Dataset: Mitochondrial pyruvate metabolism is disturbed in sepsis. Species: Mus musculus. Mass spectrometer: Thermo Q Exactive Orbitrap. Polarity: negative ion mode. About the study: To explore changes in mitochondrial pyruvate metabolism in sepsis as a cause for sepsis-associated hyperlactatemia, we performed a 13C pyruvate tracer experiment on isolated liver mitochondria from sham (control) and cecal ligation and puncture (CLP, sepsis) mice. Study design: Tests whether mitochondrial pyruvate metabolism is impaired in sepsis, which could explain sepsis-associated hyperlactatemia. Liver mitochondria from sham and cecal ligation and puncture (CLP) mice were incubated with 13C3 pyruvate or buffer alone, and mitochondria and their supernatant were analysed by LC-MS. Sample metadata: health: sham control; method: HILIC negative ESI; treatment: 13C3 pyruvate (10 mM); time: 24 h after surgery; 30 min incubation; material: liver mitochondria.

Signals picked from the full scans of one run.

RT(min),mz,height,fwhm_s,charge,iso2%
30.61,392.290,5.5e6,271,-,-
30.61,526.458,1.6e6,18,-,-
30.61,353.279,1.4e6,17,1,-
30.62,619.318,1.6e6,13,-,-
30.62,408.358,7.6e5,13,-,-
30.62,415.352,6.3e5,30,-,-
30.62,426.368,5.2e5,41,-,-
30.63,325.215,4.9e6,11,-,-
30.63,424.341,1.9e6,18,1,-
30.63,213.074,4.9e5,7,-,-
30.64,172.098,3.4e6,17,1,-
30.65,554.346,6.1e6,92,-,-
30.65,468.380,1.0e6,13,1,-
30.65,323.257,7.1e5,14,-,-
30.66,326.219,1.0e6,11,-,-
30.66,338.268,7.6e5,13,-,-
30.67,212.069,5.2e5,24,-,-
30.67,125.097,5.0e5,17,-,-
30.68,241.216,5.4e6,14,1,-
30.68,369.274,1.4e6,16,1,-
30.68,213.074,4.7e5,9,-,-
30.70,417.332,2.9e6,25,1,-
30.70,499.338,5.8e5,14,-,-
30.71,428.393,3.7e6,14,1,-
30.71,589.470,1.1e6,58,-,-
30.71,353.267,9.5e5,14,1,-
30.71,422.326,7.0e5,30,-,-
30.74,427.389,1.4e7,14,-,-
30.74,355.294,6.6e6,28,-,-
30.74,588.466,2.7e6,64,-,-
30.74,483.379,2.4e6,18,1,-
30.74,299.269,1.4e6,25,-,-
30.74,403.316,9.6e5,27,1,-
30.74,423.357,5.9e5,18,-,-
30.74,633.492,5.2e5,13,-,-
30.76,239.059,5.3e5,13,-,-
30.77,318.242,4.0e6,13,1,-
30.77,254.248,2.1e6,15,-,-
30.78,324.252,5.6e5,14,-,-
30.79,356.298,1.4e6,27,-,-
30.80,382.294,3.0e6,13,1,-
30.81,470.367,4.9e5,37,-,-
30.82,473.282,5.9e6,10,1,5
30.82,530.369,9.1e5,15,-,-
30.83,407.326,8.2e5,18,1,-
30.83,384.321,8.2e5,16,1,-
30.84,444.343,1.6e6,16,-,-
30.84,359.289,1.1e6,23,-,-
30.84,409.342,8.8e5,31,1,-
30.84,213.074,4.9e5,9,-,-
30.84,393.293,4.9e5,9,-,-
30.85,524.299,4.3e6,12,1,-
30.85,99.009,7.4e5,5,-,-
30.86,322.273,5.0e5,13,-,-
30.89,471.332,6.7e5,11,-,-
30.89,471.379,6.5e5,22,1,-
30.90,100.934,1.3e7,110,-,-
30.90,265.216,8.3e5,12,-,-
30.90,225.197,5.3e5,14,-,-
30.93,99.009,6.5e5,5,-,-
30.95,595.318,9.3e5,13,-,-
30.95,455.420,5.8e5,39,-,-
30.96,555.350,1.8e6,112,-,-
30.96,401.337,1.7e6,18,1,-
30.96,385.170,5.0e5,104,-,-
30.97,585.492,1.1e6,10,1,-
30.97,253.209,6.9e5,9,1,-
30.97,442.364,5.1e5,11,-,-
30.98,254.220,1.6e7,3,1,-
30.98,299.257,5.0e6,13,1,-
30.98,312.253,5.2e5,25,-,-
30.98,388.295,5.6e5,13,-,-
30.99,448.317,6.6e5,14,-,-
30.99,384.172,4.8e5,82,-,-
31.00,397.305,1.3e6,15,1,-
31.00,314.268,7.7e5,10,-,-
31.00,455.348,7.3e5,18,-,-
31.03,383.173,4.5e6,135,1,-
31.03,323.152,1.0e6,76,-,-
31.03,212.070,5.3e5,22,-,-
31.05,253.210,5.6e5,7,-,-
31.06,393.293,5.0e5,14,-,-
31.08,327.219,1.6e6,6,1,-
31.08,621.334,1.3e6,11,-,-
31.09,581.457,5.1e5,9,-,-
31.10,822.562,1.3e6,13,1,-
31.10,831.499,1.0e6,42,1,-
31.10,773.592,7.7e5,13,1,-
31.10,632.492,7.1e5,36,-,-
31.11,655.472,1.2e7,10,1,11
31.11,363.207,7.8e6,13,1,30
31.11,659.507,6.0e6,13,1,-
31.11,283.242,1.7e6,12,-,-
31.11,673.522,1.7e6,12,1,-
31.11,843.515,9.6e5,57,1,-
31.11,376.320,7.0e5,14,1,-
31.11,439.321,5.2e5,3,-,-
31.11,81.810,4.9e5,11,-,-
31.12,603.353,1.2e6,11,1,-
31.12,409.234,8.9e5,11,-,-
31.12,746.504,5.2e5,37,-,-
31.12,437.235,5.2e5,11,-,-
31.13,755.628,7.3e5,9,1,-
31.14,99.009,8.0e5,14,-,-
31.14,443.348,7.3e5,60,-,-
31.14,328.224,5.0e5,9,-,-
31.15,212.070,5.1e5,16,-,-
31.16,254.248,3.1e6,12,1,-
31.17,325.273,9.1e5,14,-,-
31.18,745.500,1.1e6,39,-,-
31.19,366.208,6.3e5,13,-,-
31.19,661.514,5.7e5,13,-,-
31.19,241.216,9.7e6,13,1,-
31.19,267.243,1.3e6,18,-,-
31.19,439.316,9.9e5,15,-,-
31.20,524.278,5.1e6,26,1,-
31.20,327.221,2.1e6,11,-,-
31.20,327.223,1.5e6,6,-,-
31.20,528.474,8.5e5,48,-,-
31.20,868.517,5.5e5,36,-,-
31.20,213.074,5.3e5,14,-,-
31.21,500.277,6.5e6,25,-,-
31.22,556.385,1.6e6,13,-,-
31.24,393.293,5.6e5,21,-,-
31.24,306.241,5.0e5,5,-,-
31.25,631.472,8.6e6,9,1,11
31.25,501.280,1.9e6,24,-,-
31.25,327.242,1.0e6,4,-,-
31.25,731.629,6.2e5,6,1,-
31.25,399.219,5.9e5,17,-,-
31.25,557.389,5.4e5,14,-,-
31.25,454.352,5.0e5,14,-,-
31.26,303.240,2.6e6,12,1,-
31.26,413.235,9.7e5,11,-,-
31.26,379.339,8.1e5,12,-,-
31.26,682.577,6.1e5,12,-,-
31.26,447.342,5.7e5,13,-,-
31.26,303.248,5.4e5,13,-,-
31.27,116.928,9.4e6,169,-,-
31.27,303.220,1.2e6,14,1,-
31.27,798.562,1.1e6,13,-,-
31.27,303.246,7.7e5,10,-,-
31.27,75.810,6.7e5,12,-,-
31.27,303.214,4.8e5,11,-,-
31.27,403.156,4.8e5,10,-,-
31.28,867.514,9.4e5,38,-,-
31.28,385.234,7.8e5,12,-,-
31.30,341.278,6.7e5,12,-,-
31.30,306.241,6.3e5,9,-,-
31.31,425.337,2.5e6,13,1,-
31.32,607.473,1.5e7,10,1,10
31.32,132.923,4.8e6,229,-,-
31.32,480.308,4.5e6,55,1,-
31.32,131.944,3.7e6,259,-,-
31.32,476.277,2.9e6,25,1,-
31.32,811.529,6.1e5,52,-,-
31.33,116.928,1.0e7,123,-,-
31.33,339.207,6.9e6,13,1,32
31.33,116.921,5.9e6,267,-,-
31.33,387.321,4.4e6,17,1,-
31.33,367.242,4.0e6,35,-,-
31.33,649.522,2.4e6,13,1,-
31.33,556.433,1.1e6,17,1,-
31.34,493.363,2.0e6,11,1,-
31.34,117.919,1.5e6,177,-,-
31.34,389.234,1.3e6,13,-,-
31.34,369.239,1.3e6,72,-,-
31.34,304.225,7.3e5,13,-,-
31.34,145.014,5.7e5,47,-,-
31.34,827.568,5.0e5,14,-,-
31.35,559.473,1.4e7,11,-,-
31.35,128.950,1.6e6,167,-,-
31.35,561.479,1.1e6,11,-,-
31.35,810.526,1.1e6,112,-,-
31.35,749.592,1.1e6,15,1,-
31.35,628.363,7.7e5,13,-,-
31.35,659.580,7.3e5,5,-,-
31.35,394.262,5.6e5,38,-,-
31.35,363.276,5.4e5,14,-,-
31.36,635.507,6.2e6,13,1,13
31.36,339.299,1.8e6,14,1,-
31.36,923.500,7.9e5,11,1,-
31.36,72.717,5.5e5,10,-,-
31.36,342.208,5.2e5,11,-,-
31.37,411.321,7.5e5,19,-,-
31.37,799.565,6.5e5,11,-,-
31.38,325.236,1.1e6,13,-,-
31.38,279.217,6.9e5,14,-,-
31.38,96.960,6.4e5,6,-,-
31.38,213.074,5.2e5,7,-,-
31.38,117.925,4.8e5,85,-,-
31.39,279.225,3.7e6,11,1,-
31.39,279.240,3.7e6,9,-,-
31.39,170.118,2.5e6,21,1,-
31.39,147.030,6.2e5,9,-,-
31.39,279.109,4.9e5,8,-,-
31.39,212.070,4.7e5,10,-,-
31.39,331.226,5.6e5,11,-,-
31.41,99.926,5.3e6,277,-,-
31.41,113.926,2.6e6,170,-,-
